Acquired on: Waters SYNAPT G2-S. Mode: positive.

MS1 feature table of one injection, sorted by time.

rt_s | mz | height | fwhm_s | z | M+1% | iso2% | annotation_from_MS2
702 | 501.188 | 2.0e3 | 14 | - | - | - |
702 | 588.199 | 1.1e3 | 14 | - | - | - |
702 | 506.207 | 1.9e3 | 7 | - | - | - |
702 | 559.231 | 1.8e3 | 32 | - | - | - |
702 | 517.162 | 1.4e3 | 14 | - | - | - |
702 | 643.258 | 1.3e3 | 14 | - | - | - |
703 | 417.160 | 1.9e3 | 18 | - | - | - |
703 | 430.153 | 1.9e3 | 14 | - | - | - |
703 | 348.064 | 1.7e3 | 7 | - | - | - |
703 | 603.268 | 1.6e3 | 15 | - | - | - |
703 | 359.117 | 1.6e3 | 14 | - | - | - |
703 | 547.905 | 1.8e3 | 4 | - | - | - |
703 | 838.425 | 1.1e3 | 8 | - | - | - |
704 | 329.102 | 1.2e3 | 12 | - | - | - |
705 | 674.303 | 1.4e3 | 14 | - | - | - |
705 | 860.405 | 1.2e3 | 11 | 1 | 42 | - |
705 | 751.220 | 1.1e3 | 8 | - | - | - |
706 | 630.267 | 1.5e3 | 11 | - | - | - |
712 | 422.187 | 1.8e3 | 47 | - | - | - |
712 | 525.885 | 1.9e3 | 3 | - | - | - |
712 | 527.884 | 1.3e3 | 9 | 1 | 36 | - |
712 | 546.906 | 8.1e3 | 3 | 1 | 35 | 14 |
712 | 529.879 | 7.4e3 | 3 | 1 | 37 | 16 |
712 | 542.911 | 2.7e3 | 9 | 1 | 54 | 63 |
712 | 563.933 | 1.8e3 | 3 | - | - | - |
712 | 527.888 | 1.4e3 | 10 | 1 | 34 | - |
714 | 395.187 | 2.7e3 | 41 | - | - | - |
715 | 396.189 | 1.2e3 | 3 | - | - | - |
715 | 149.024 | 2.5e3 | 46 | - | - | - |
715 | 391.145 | 1.7e3 | 4 | - | - | - |
715 | 319.126 | 1.5e3 | 6 | - | - | - |
716 | 186.055 | 1.5e3 | 28 | - | - | - |
716 | 307.123 | 1.4e3 | 8 | - | - | - |
716 | 433.155 | 1.3e3 | 12 | 1 | 30 | - |
717 | 432.175 | 1.1e3 | 5 | - | - | - |
718 | 324.143 | 1.7e3 | 23 | - | - | - |
719 | 527.885 | 1.3e3 | 3 | - | - | - |
719 | 543.913 | 1.3e3 | 3 | - | - | - |
724 | 547.907 | 2.3e3 | 3 | - | - | - |
724 | 563.932 | 2.0e3 | 6 | 1 | 33 | - |
724 | 544.910 | 1.6e3 | 8 | - | - | - |
725 | 375.091 | 1.6e3 | 15 | - | - | - |
726 | 615.198 | 1.3e3 | 3 | - | - | - |
726 | 659.232 | 1.1e3 | 4 | 1 | 59 | - |
727 | 329.101 | 1.3e3 | 7 | - | - | - |
728 | 446.127 | 2.3e3 | 32 | - | - | - |
731 | 359.117 | 1.9e3 | 60 | - | - | - |
732 | 751.218 | 1.4e3 | 20 | - | - | - |
733 | 444.171 | 1.6e3 | 44 | - | - | - |
733 | 686.188 | 1.1e3 | 26 | - | - | - |
733 | 532.233 | 2.4e3 | 55 | - | - | - |
733 | 833.225 | 1.4e3 | 20 | - | - | - |
734 | 527.889 | 1.1e3 | 8 | - | - | - |
735 | 547.907 | 2.5e3 | 10 | - | - | - |
739 | 603.268 | 1.7e3 | 42 | - | - | - |
741 | 575.288 | 1.1e3 | 15 | - | - | - |
742 | 630.268 | 1.7e3 | 41 | - | - | - |
742 | 701.302 | 1.3e3 | 30 | - | - | - |
744 | 610.803 | 1.2e3 | 19 | - | - | - |
746 | 432.170 | 1.9e3 | 59 | 1 | 37 | - |
747 | 462.184 | 1.3e3 | 7 | - | - | - |
747 | 461.197 | 2.7e3 | 79 | - | - | - |
747 | 643.259 | 1.8e3 | 12 | - | - | - |
748 | 621.280 | 1.1e3 | 16 | - | - | - |
749 | 575.285 | 1.2e3 | 13 | - | - | - |
752 | 550.243 | 2.0e3 | 35 | - | - | - |
756 | 543.909 | 1.4e3 | 4 | - | - | - |
757 | 479.207 | 3.2e3 | 201 | - | - | - |
757 | 525.885 | 1.8e3 | 10 | - | - | - |
757 | 559.932 | 1.1e3 | 4 | - | - | - |
757 | 674.310 | 1.1e3 | 9 | - | - | - |
757 | 610.803 | 1.1e3 | 10 | 2 | 86 | - |
758 | 480.211 | 1.3e3 | 18 | 1 | 21 | - |
759 | 674.302 | 1.4e3 | 14 | - | - | - |
759 | 417.164 | 1.3e3 | 7 | - | - | - |
759 | 646.323 | 1.1e3 | 26 | - | - | - |
759 | 517.162 | 2.4e3 | 96 | - | - | - |
759 | 577.243 | 1.7e3 | 35 | - | - | - |
759 | 524.216 | 1.2e3 | 18 | - | - | - |
759 | 280.113 | 1.1e3 | 17 | - | - | - |
760 | 375.091 | 1.6e3 | 25 | - | - | - |
760 | 528.189 | 1.2e3 | 13 | - | - | - |
761 | 506.211 | 1.6e3 | 5 | - | - | - |
761 | 648.276 | 1.2e3 | 22 | 1 | 50 | - |
761 | 430.153 | 2.7e3 | 52 | 1 | 29 | - |
761 | 435.171 | 1.6e3 | 38 | - | - | - |
762 | 760.205 | 1.3e3 | 31 | 1 | 55 | - |
763 | 501.189 | 2.9e3 | 154 | - | - | - |
767 | 542.912 | 3.4e3 | 12 | - | - | - |
770 | 833.223 | 1.1e3 | 18 | - | - | - |
772 | 329.100 | 1.2e3 | 8 | - | - | - |
772 | 320.110 | 1.2e3 | 6 | - | - | - |
772 | 685.187 | 1.1e3 | 12 | - | - | - |
772 | 559.938 | 1.3e3 | 13 | - | - | - |
773 | 544.162 | 1.2e3 | 15 | - | - | - |
774 | 564.256 | 1.2e3 | 4 | 1 | 37 | - |
776 | 319.126 | 1.4e3 | 25 | - | - | - |
777 | 348.319 | 2.6e3 | 294 | 1 | 29 | - |
783 | 542.911 | 4.3e3 | 11 | - | - | - |
783 | 525.885 | 2.6e3 | 10 | - | - | - |
784 | 559.937 | 1.5e3 | 13 | - | - | - |
784 | 543.912 | 2.1e3 | 7 | - | - | - |
785 | 409.174 | 1.4e3 | 17 | 1 | 36 | - |
788 | 701.304 | 1.2e3 | 12 | - | - | - |
793 | 329.100 | 1.2e3 | 24 | - | - | - |
793 | 324.143 | 1.2e3 | 5 | - | - | - |
796 | 356.930 | 1.3e3 | 31 | - | - | - |
797 | 544.911 | 1.9e3 | 14 | - | - | - |
797 | 240.228 | 1.2e3 | 8 | - | - | - |
797 | 572.215 | 1.1e3 | 3 | - | - | - |
800 | 599.222 | 1.1e3 | 18 | - | - | - |
800 | 466.223 | 3.8e3 | 141 | - | - | - |
802 | 428.028 | 2.2e3 | 9 | - | - | - |
805 | 199.104 | 1.4e3 | 28 | - | - | - |
805 | 324.144 | 1.2e3 | 22 | - | - | - |
805 | 356.109 | 1.2e3 | 3 | - | - | - |
805 | 550.249 | 1.3e3 | 3 | - | - | - |
807 | 674.305 | 1.5e3 | 4 | - | - | - |
807 | 751.219 | 1.2e3 | 12 | - | - | - |
808 | 559.231 | 1.5e3 | 39 | - | - | - |
808 | 59.059 | 1.2e3 | 59 | - | - | - |
808 | 564.259 | 1.4e3 | 42 | - | - | - |
811 | 526.887 | 1.7e3 | 7 | - | - | - |
813 | 546.905 | 8.5e3 | 55 | - | - | - |
813 | 529.880 | 1.1e4 | 14 | 1 | 31 | - |
813 | 525.885 | 2.7e3 | 13 | - | - | - |
813 | 544.911 | 2.4e3 | 11 | 1 | 37 | - |
813 | 563.931 | 1.4e3 | 17 | - | - | - |
815 | 547.907 | 2.9e3 | 18 | - | - | - |
815 | 543.912 | 1.8e3 | 13 | - | - | - |
815 | 467.225 | 1.3e3 | 6 | - | - | - |
816 | 527.885 | 1.9e3 | 14 | - | - | - |
816 | 435.171 | 1.4e3 | 15 | - | - | - |
823 | 643.259 | 2.3e3 | 57 | - | - | - |
827 | 324.144 | 1.4e3 | 6 | - | - | - |
827 | 525.886 | 2.4e3 | 9 | - | - | - |
827 | 559.940 | 1.2e3 | 2 | - | - | - |
827 | 570.906 | 1.1e3 | 9 | - | - | - |
828 | 409.174 | 1.4e3 | 54 | - | - | - |
828 | 630.267 | 1.2e3 | 42 | - | - | - |
829 | 199.105 | 1.3e3 | 11 | - | - | - |
831 | 548.906 | 1.1e3 | 8 | - | - | - |
831 | 543.912 | 1.8e3 | 11 | - | - | - |
833 | 572.224 | 3.0e3 | 102 | - | - | - |
833 | 603.268 | 1.7e3 | 29 | - | - | - |
833 | 685.189 | 1.2e3 | 11 | - | - | - |
834 | 714.295 | 1.7e3 | 60 | 1 | 42 | - |
834 | 670.261 | 1.1e3 | 17 | - | - | - |
836 | 488.197 | 2.0e3 | 22 | - | - | - |
838 | 422.187 | 1.5e3 | 74 | - | - | - |
838 | 543.920 | 1.3e3 | 3 | - | - | - |
844 | 543.912 | 1.2e3 | 10 | - | - | - |
845 | 306.300 | 1.4e3 | 38 | - | - | - |
845 | 493.223 | 1.5e3 | 61 | 1 | 37 | - |
848 | 701.301 | 1.2e3 | 2 | - | - | - |
850 | 588.198 | 1.8e3 | 38 | - | - | - |
850 | 329.102 | 1.3e3 | 16 | - | - | - |
850 | 462.182 | 1.2e3 | 5 | - | - | - |
851 | 564.254 | 1.2e3 | 8 | - | - | - |
852 | 767.097 | 1.6e3 | 8 | 1 | 37 | - |
855 | 459.468 | 1.2e3 | 1 | - | - | - |
857 | 788.391 | 1.2e3 | 7 | 2 | 70 | - |
857 | 432.171 | 1.4e3 | 20 | - | - | - |
859 | 603.268 | 1.9e3 | 42 | 1 | 34 | - |
860 | 785.330 | 1.3e3 | 37 | - | - | - |
865 | 745.338 | 1.3e3 | 2 | - | - | - |
866 | 751.219 | 1.1e3 | 15 | - | - | - |
866 | 319.126 | 1.2e3 | 17 | - | - | - |
867 | 751.218 | 1.5e3 | 16 | - | - | - |
867 | 659.234 | 1.4e3 | 29 | - | - | - |
868 | 537.259 | 1.4e3 | 22 | - | - | - |
872 | 415.142 | 1.2e3 | 4 | - | - | - |
874 | 537.262 | 1.2e3 | 3 | - | - | - |
878 | 415.145 | 2.0e3 | 30 | 1 | 40 | - |
878 | 714.294 | 1.6e3 | 18 | - | - | - |
879 | 730.267 | 1.2e3 | 5 | 1 | 36 | - |
888 | 674.303 | 1.6e3 | 29 | - | - | - |
888 | 714.302 | 1.4e3 | 2 | - | - | - |
891 | 422.189 | 1.4e3 | 6 | - | - | - |
895 | 432.172 | 1.1e3 | 12 | - | - | - |
896 | 529.880 | 1.2e3 | 3 | - | - | - |
897 | 346.125 | 1.4e3 | 34 | - | - | - |
898 | 346.304 | 2.3e3 | 144 | - | - | - |
898 | 324.144 | 1.2e3 | 9 | - | - | - |
900 | 603.269 | 1.2e3 | 17 | - | - | - |
904 | 212.233 | 1.5e3 | 28 | 1 | 19 | - |
904 | 149.024 | 2.2e3 | 36 | 1 | 14 | - |
908 | 414.164 | 1.2e3 | 2 | - | - | - |
910 | 324.144 | 1.1e3 | 8 | - | - | - |
913 | 461.198 | 1.1e3 | 8 | - | - | - |
918 | 486.493 | 4.7e3 | 27 | - | - | - |
918 | 761.204 | 4.3e3 | 21 | 1 | 44 | 18 |
919 | 529.879 | 2.5e3 | 6 | 1 | 25 | 11 |
924 | 515.528 | 4.8e3 | 28 | 1 | 23 | - |
924 | 837.220 | 1.4e3 | 23 | 1 | 38 | - |
926 | 832.223 | 2.0e4 | 21 | - | - | - |
926 | 833.224 | 1.8e4 | 21 | 1 | 74 | 43 |
933 | 906.241 | 2.4e4 | 24 | - | - | - |
934 | 836.224 | 1.9e3 | 5 | - | - | - |
935 | 1131.287 | 1.3e3 | 10 | - | - | - |
936 | 907.241 | 2.0e4 | 24 | 1 | 91 | 48 |
936 | 182.187 | 3.0e3 | 68 | - | - | - |
946 | 986.251 | 1.3e3 | 14 | 1 | 45 | - |
946 | 281.045 | 1.1e3 | 22 | - | - | - |
946 | 981.259 | 2.7e4 | 24 | 1 | 94 | 53 |
946 | 980.258 | 2.5e4 | 25 | - | - | - |
948 | 570.585 | 1.8e3 | 21 | 1 | 45 | - |
949 | 1060.271 | 1.5e3 | 30 | 1 | 21 | - |
957 | 1054.275 | 2.4e4 | 30 | 1 | 97 | 93 |
957 | 1059.272 | 3.4e3 | 27 | - | - | - |
965 | 1128.293 | 2.0e4 | 30 | 1 | 108 | - |
976 | 910.232 | 1.3e3 | 18 | - | - | - |
978 | 355.063 | 1.9e3 | 82 | - | - | - |
978 | 281.046 | 1.6e3 | 91 | - | - | - |
978 | 796.722 | 1.1e3 | 7 | 1 | 54 | - |
986 | 550.617 | 5.9e3 | 47 | 1 | 37 | 7 |
986 | 429.080 | 1.2e3 | 88 | - | - | - |
990 | 253.114 | 1.5e3 | 54 | - | - | - |
1001 | 688.184 | 1.2e3 | 18 | - | - | - |
1005 | 984.261 | 1.5e3 | 18 | - | - | - |
1017 | 836.220 | 1.6e3 | 16 | - | - | - |
1017 | 762.213 | 1.2e3 | 6 | - | - | - |
1028 | 346.303 | 1.1e3 | 15 | - | - | - |
1058 | 836.220 | 1.8e3 | 39 | - | - | - |
1068 | 258.274 | 1.3e3 | 81 | 1 | 23 | - |
1077 | 149.024 | 1.6e3 | 54 | - | - | - |
1084 | 279.089 | 1.5e3 | 17 | - | - | - |
1100 | 688.185 | 1.5e3 | 41 | - | - | - |
1103 | 687.188 | 3.4e3 | 132 | 1 | 44 | - |
1105 | 762.204 | 2.1e3 | 142 | - | - | - |
1109 | 538.153 | 1.7e3 | 116 | 1 | 45 | - |
1118 | 686.188 | 7.1e3 | 300 | - | - | - |
1118 | 536.155 | 3.9e3 | 228 | - | - | - | C18H27ClN7O10+
1119 | 1057.280 | 2.7e3 | 9 | - | - | - |
1131 | 613.170 | 1.8e3 | 154 | - | - | - |
1132 | 611.173 | 5.9e3 | 285 | - | - | - |
1132 | 910.239 | 1.8e3 | 64 | - | - | - |
1145 | 983.261 | 2.4e3 | 11 | - | - | - |
1145 | 836.222 | 2.1e3 | 113 | - | - | - |
1145 | 612.171 | 4.3e3 | 169 | - | - | - |
1147 | 947.268 | 1.3e3 | 11 | - | - | - |
1147 | 949.264 | 1.1e3 | 13 | - | - | - |
1166 | 688.185 | 1.5e3 | 20 | - | - | - |
1167 | 230.244 | 1.1e3 | 15 | - | - | - |
1171 | 1131.293 | 1.5e3 | 22 | - | - | - |
1171 | 1058.276 | 1.2e3 | 31 | 1 | 63 | - |
1182 | 516.531 | 1.2e3 | 29 | - | - | - |
1183 | 537.155 | 2.0e3 | 185 | - | - | - |
1183 | 1130.300 | 2.0e3 | 7 | - | - | - |
1187 | 1054.281 | 1.4e3 | 7 | - | - | - |
1190 | 947.266 | 1.1e3 | 12 | 1 | 85 | 71 |
1191 | 688.187 | 1.2e3 | 9 | 1 | 52 | - |
1194 | 538.154 | 1.3e3 | 25 | 1 | 26 | 17 |
1194 | 752.222 | 2.4e3 | 70 | - | - | - |
1196 | 285.329 | 1.4e3 | 37 | - | - | - |
1207 | 613.167 | 1.2e3 | 4 | - | - | - |
1210 | 240.228 | 1.2e3 | 25 | - | - | - |
1215 | 1057.264 | 1.3e3 | 7 | - | - | - |
1217 | 1129.286 | 1.4e3 | 15 | - | - | - |
1221 | 335.336 | 1.1e3 | 8 | - | - | - |
1234 | 149.024 | 1.3e3 | 16 | - | - | - |
1236 | 1128.292 | 2.1e3 | 72 | - | - | - |
1236 | 835.222 | 2.3e3 | 39 | - | - | - |
1242 | 688.185 | 1.2e3 | 30 | - | - | - |
1246 | 1058.274 | 1.3e3 | 57 | 1 | 53 | - |
1254 | 984.253 | 1.4e3 | 30 | 1 | 37 | - |
1271 | 1131.292 | 1.7e3 | 71 | - | - | - |
1279 | 1128.297 | 1.2e3 | 13 | - | - | - |
1281 | 1057.283 | 1.1e3 | 2 | - | - | - |
1291 | 551.621 | 1.2e3 | 44 | - | - | - |
1296 | 1130.292 | 2.3e3 | 80 | - | - | - |
1296 | 1058.274 | 1.4e3 | 31 | - | - | - |
1296 | 910.237 | 1.3e3 | 93 | 1 | 41 | - |
1300 | 115.956 | 1.5e3 | 103 | - | - | - |
1300 | 570.587 | 1.1e3 | 1 | - | - | - |
1300 | 910.244 | 1.2e3 | 8 | - | - | - |
1311 | 140.000 | 1.2e3 | 42 | - | - | - |
1314 | 240.228 | 1.3e3 | 6 | - | - | - |
1314 | 1131.291 | 1.4e3 | 30 | - | - | - |
1314 | 984.257 | 1.4e3 | 9 | - | - | - |
1314 | 910.234 | 1.3e3 | 9 | - | - | - |
1314 | 1056.274 | 3.2e3 | 132 | - | - | - |
1324 | 1130.307 | 1.1e3 | 14 | - | - | - |
1325 | 761.209 | 1.9e3 | 9 | 1 | 65 | - |
1327 | 909.240 | 2.5e3 | 100 | - | - | - |
1331 | 752.222 | 1.8e3 | 32 | - | - | - |
1340 | 1131.293 | 1.9e3 | 15 | - | - | - |
1340 | 1057.281 | 1.6e3 | 7 | - | - | - |
1348 | 140.000 | 1.4e3 | 31 | - | - | - |
1348 | 1058.270 | 1.1e3 | 15 | - | - | - |
1352 | 1130.298 | 1.7e3 | 11 | - | - | - |
1362 | 752.228 | 1.2e3 | 5 | - | - | - |
1380 | 1057.275 | 2.0e3 | 33 | - | - | - |
1380 | 1055.276 | 3.0e3 | 121 | - | - | - |
1380 | 910.238 | 1.4e3 | 65 | 1 | 42 | - |
1382 | 873.247 | 1.3e3 | 5 | - | - | - |
1389 | 1058.272 | 1.2e3 | 21 | - | - | - |
1389 | 1130.294 | 2.4e3 | 49 | - | - | - |
1395 | 947.266 | 1.2e3 | 10 | 1 | 80 | 89 |
1401 | 752.221 | 1.8e3 | 90 | - | - | - |
1401 | 1131.293 | 1.5e3 | 48 | - | - | - |
1402 | 909.234 | 1.4e3 | 3 | - | - | - |
1412 | 1058.275 | 1.2e3 | 21 | - | - | - |
1412 | 388.386 | 1.2e3 | 45 | - | - | - |
1419 | 909.240 | 1.8e3 | 38 | - | - | - |
1428 | 762.204 | 1.5e3 | 36 | 1 | 34 | 15 |
1432 | 910.238 | 1.2e3 | 31 | - | - | - |
1433 | 516.532 | 1.4e3 | 15 | - | - | - |
1433 | 570.586 | 1.1e3 | 27 | - | - | - |
1434 | 947.265 | 1.4e3 | 6 | 1 | 88 | - |
1443 | 687.188 | 2.0e3 | 84 | - | - | - |
1443 | 613.170 | 1.2e3 | 33 | - | - | - |
1457 | 335.335 | 1.3e3 | 64 | - | - | - |
1467 | 836.219 | 1.3e3 | 5 | - | - | - |
1487 | 949.266 | 1.2e3 | 6 | - | - | - |
1487 | 948.266 | 1.1e3 | 6 | - | - | - |
